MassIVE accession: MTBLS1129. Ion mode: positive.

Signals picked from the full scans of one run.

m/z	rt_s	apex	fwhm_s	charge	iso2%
391.772	636	5.2e4	2	2	-
506.359	636	5.2e4	2	1	-
752.553	636	4.7e4	2	-	-
700.523	636	4.5e4	2	-	-
319.194	636	4.5e4	2	1	-
385.754	636	3.9e4	2	2	-
370.748	636	3.7e4	2	-	-
392.778	636	3.6e4	2	-	-
561.524	636	3.2e4	2	1	-
321.210	636	3.2e4	2	-	-
464.747	636	3.0e4	2	2	-
502.325	636	2.5e4	2	1	-
776.552	636	2.4e4	1	1	-
424.774	636	2.4e4	2	-	-
676.526	636	2.3e4	2	1	-
605.551	636	2.1e4	3	1	-
463.742	636	2.1e4	2	-	-
343.285	636	2.1e4	2	2	-
395.757	636	2.0e4	2	-	-
426.318	636	2.0e4	2	2	-
139.987	637	2.5e5	4	-	-
141.983	637	9.4e4	3	-	-
271.916	637	7.6e4	2	-	-
230.889	637	6.9e4	2	-	-
603.533	637	3.8e4	3	1	-
577.518	637	2.6e4	3	1	-
407.754	637	1.9e4	3	2	-
795.601	637	1.9e4	3	-	-
379.252	637	1.8e4	2	2	-
98.961	637	4.6e4	4	-	-
287.888	637	2.6e4	2	-	-
247.891	637	2.5e4	8	-	-
627.533	637	1.9e4	3	1	-
137.987	637	1.1e5	4	1	-
165.986	637	3.9e4	4	-	-
163.989	637	2.9e4	3	-	-
124.956	637	1.8e4	5	-	-
96.961	638	6.5e4	5	-	-
241.884	638	3.6e4	2	-	-
369.350	638	2.5e4	4	-	-
